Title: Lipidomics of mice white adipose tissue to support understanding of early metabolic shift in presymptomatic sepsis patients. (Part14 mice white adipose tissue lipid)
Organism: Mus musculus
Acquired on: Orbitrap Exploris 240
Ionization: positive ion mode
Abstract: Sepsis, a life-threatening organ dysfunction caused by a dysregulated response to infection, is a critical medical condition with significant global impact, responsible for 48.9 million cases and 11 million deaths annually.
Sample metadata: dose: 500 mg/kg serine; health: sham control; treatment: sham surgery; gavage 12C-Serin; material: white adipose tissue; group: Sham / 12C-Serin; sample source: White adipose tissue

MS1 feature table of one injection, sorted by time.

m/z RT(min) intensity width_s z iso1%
610.541 10.05 3.4e5 9 1 42
624.557 10.06 2.2e5 9 - -
604.442 10.07 2.7e5 9 1 30
1059.311 10.15 1.8e5 12 - -
1002.246 10.16 2.6e5 11 1 87
760.238 10.17 3.4e5 12 1 71
1058.312 10.18 1.8e5 13 - -
1060.310 10.20 1.8e5 11 - -
990.187 10.22 1.7e5 10 - -
1043.299 10.24 4.4e5 11 - -
488.301 10.25 2.7e5 6 - -
415.212 10.25 2.4e5 6 - -
1030.280 10.25 2.3e5 12 1 76
758.570 10.25 1.6e5 4 - -
1045.290 10.25 1.5e5 11 1 54
1012.268 10.26 1.5e6 9 1 89
564.535 10.26 2.3e5 9 - -
991.189 10.26 1.7e5 9 1 71
1025.261 10.27 1.4e5 6 - -
586.521 10.27 1.3e5 9 - -
1026.283 10.28 6.8e5 9 1 80
1005.166 10.28 4.2e5 9 1 87
1044.295 10.28 2.2e5 12 - -
808.583 10.29 1.3e6 10 1 54
1040.299 10.29 7.1e5 11 1 95
870.552 10.29 3.0e5 12 1 66
967.211 10.29 1.6e5 9 - -
824.556 10.30 2.4e5 11 1 40
798.594 10.30 1.7e5 5 - -
1009.162 10.30 1.5e5 10 1 58
662.833 10.30 1.3e5 5 - -
1029.284 10.32 2.8e5 10 - -
412.778 10.32 1.5e5 14 2 74
724.535 10.33 1.9e5 10 - -
938.540 10.34 1.4e5 10 - -
704.518 10.34 1.3e5 12 - -
679.470 10.35 5.2e5 10 - -
1050.200 10.35 2.4e5 9 - -
945.575 10.35 1.4e5 8 - -
684.203 10.35 1.3e5 16 - -
663.496 10.36 8.2e5 9 1 46
718.538 10.36 7.1e5 13 1 54
686.572 10.36 3.9e5 8 1 55
1073.235 10.36 3.8e5 10 - -
1072.234 10.36 3.4e5 10 - -
658.541 10.37 1.5e6 11 1 45
728.229 10.37 3.3e5 10 - -
700.588 10.37 2.5e5 9 1 48
1075.233 10.37 2.4e5 9 1 48
1086.250 10.37 2.4e5 7 1 78
622.540 10.37 1.6e5 9 - -
730.228 10.37 1.5e5 8 - -
649.552 10.37 1.4e5 8 - -
371.241 10.38 1.8e5 15 - -
236.168 10.38 1.4e5 16 - -
1100.266 10.39 1.0e6 10 1 107
1203.972 10.39 7.7e5 7 1 82
573.488 10.39 7.4e5 10 - -
664.587 10.39 6.7e5 7 1 43
311.258 10.39 3.1e5 10 1 28
675.451 10.39 3.0e5 10 1 50
668.618 10.39 1.7e5 14 - -
660.547 10.40 2.1e5 10 - -
729.231 10.40 1.9e5 11 - -
634.540 10.40 1.4e5 10 - -
591.498 10.41 7.2e5 9 1 53
337.274 10.41 4.5e5 7 1 22
1074.234 10.41 3.0e5 10 - -
743.438 10.41 1.6e5 7 - -
379.014 10.41 1.4e5 5 - -
574.491 10.42 4.1e5 10 1 23
814.623 10.42 2.4e5 13 - -
812.616 10.46 1.4e6 14 1 57
537.535 10.47 1.4e5 14 - -
803.285 10.49 4.4e5 9 - -
1104.171 10.49 3.8e5 9 1 107
762.234 10.49 2.2e5 4 1 30
350.892 10.49 2.2e5 8 - -
572.436 10.49 1.6e5 4 - -
778.251 10.50 1.7e6 9 1 41
928.252 10.50 3.0e5 7 1 57
1162.231 10.50 2.9e5 7 - -
357.927 10.51 1.4e5 5 - -
880.263 10.52 3.5e5 6 - -
860.146 10.52 2.0e5 5 - -
596.223 10.52 1.9e5 28 - -
877.268 10.53 1.3e6 9 1 87
802.284 10.53 4.9e5 7 - -
840.173 10.53 3.9e5 7 - -
860.236 10.53 3.8e5 4 - -
804.283 10.53 2.9e5 8 - -
258.098 10.53 1.6e5 140 - -
744.260 10.55 4.0e5 9 - -
528.410 10.55 3.4e5 7 - -
842.173 10.55 3.2e5 5 - -
984.310 10.55 2.8e5 7 - -
239.103 10.55 2.8e5 3 - -
239.149 10.57 2.6e5 10 - -
745.622 10.57 2.3e5 4 - -
876.266 10.58 1.6e6 9 - -
1021.216 10.58 1.4e6 10 - -
890.282 10.58 1.1e6 7 1 66
963.251 10.58 9.7e5 10 - -
998.181 10.58 9.3e5 10 - -
839.173 10.58 6.4e5 7 - -
1001.179 10.58 5.3e5 9 - -
1059.350 10.59 1.4e6 10 - -
299.062 10.59 1.2e6 10 - -
203.081 10.59 8.0e5 12 - -
1014.304 10.59 6.5e5 10 - -
308.025 10.59 4.6e5 4 - -
841.173 10.59 4.3e5 8 - -
526.431 10.59 3.3e5 12 - -
249.568 10.59 2.8e5 7 - -
1006.288 10.60 1.5e6 9 - -
999.426 10.60 1.4e6 11 1 87
1043.340 10.60 1.3e6 10 - -
770.560 10.60 7.0e5 11 - -
227.450 10.60 4.1e5 10 - -
225.043 10.60 3.9e5 6 - -
429.089 10.60 3.7e5 11 - -
359.028 10.61 1.0e6 10 - -
355.070 10.61 1.0e6 10 1 32
965.250 10.61 8.9e5 12 - -
508.581 10.61 5.4e5 10 - -
999.115 10.61 5.0e5 5 - -
360.029 10.61 4.7e5 7 - -
628.194 10.61 3.9e5 21 - -
702.214 10.61 3.8e5 52 - -
415.037 10.61 3.8e5 6 - -
297.083 10.61 3.5e5 5 - -
203.086 10.62 1.6e6 10 - -
1019.217 10.62 1.5e6 10 - -
684.557 10.62 8.0e5 10 1 63
1032.315 10.62 6.0e5 11 - -
1013.305 10.62 5.5e5 9 - -
1060.349 10.62 5.0e5 10 - -
445.120 10.62 4.2e5 14 - -
250.075 10.62 3.2e5 10 - -
999.180 10.63 1.1e6 9 1 96
1025.299 10.63 9.1e5 10 - -
689.511 10.63 3.2e5 6 - -
300.061 10.63 3.2e5 7 - -
242.121 10.63 2.6e5 11 - -
250.068 10.63 2.2e5 5 - -
1022.218 10.64 1.2e6 8 1 49
1039.316 10.64 9.2e5 10 - -
1044.331 10.64 7.8e5 10 - -
268.978 10.64 6.7e5 9 - -
249.576 10.64 4.2e5 9 - -
249.826 10.64 3.8e5 8 - -
249.818 10.64 2.8e5 6 - -
1031.316 10.65 1.3e6 10 - -
285.010 10.65 4.9e5 9 - -
288.922 10.65 4.0e5 24 - -
668.618 10.65 3.6e5 4 - -
707.496 10.66 7.2e5 10 - -
966.252 10.66 7.0e5 8 1 59
1012.304 10.66 5.3e5 10 - -
1370.958 10.66 3.3e5 6 1 91
964.255 10.67 7.3e5 10 - -
1343.930 10.67 5.7e5 7 - -
778.588 10.67 3.3e5 5 - -
706.495 10.69 9.4e5 9 - -
744.553 10.69 8.3e5 13 1 53
694.496 10.69 6.1e5 6 - -
721.507 10.69 4.8e5 8 - -
283.175 10.69 2.5e5 32 - -
1048.202 10.70 4.4e5 10 - -
629.196 10.70 2.7e5 9 - -
282.905 10.71 3.7e5 28 - -
683.491 10.71 3.5e5 7 - -
684.203 10.71 2.1e5 8 - -
925.271 10.72 3.1e5 30 - -
777.237 10.72 2.2e5 3 - -
555.176 10.72 1.6e5 7 - -
658.540 10.73 1.5e5 5 - -
596.223 10.74 2.2e5 5 - -
746.560 10.74 1.6e5 6 - -
749.550 10.74 1.3e5 4 - -
848.515 10.75 2.3e5 10 - -
572.437 10.75 1.6e5 18 - -
1102.264 10.76 2.0e5 7 - -
818.279 10.76 1.8e5 19 - -
927.263 10.77 1.7e5 10 - -
990.233 10.77 1.6e5 9 - -
537.535 10.78 5.0e5 11 1 45
794.570 10.78 2.3e5 10 - -
610.625 10.81 4.0e5 11 1 46
989.235 10.81 3.6e5 10 - -
1041.302 10.82 2.5e5 9 - -
1013.264 10.85 3.3e5 11 1 96
1012.262 10.85 3.0e5 11 - -
674.535 10.85 2.2e5 12 1 48
1042.296 10.85 2.0e5 8 1 78
540.535 10.89 1.3e5 10 - -
651.575 10.97 1.7e5 9 - -
798.590 10.97 1.4e5 5 - -
862.252 10.98 3.4e5 8 1 78
297.082 10.98 2.4e5 146 - -
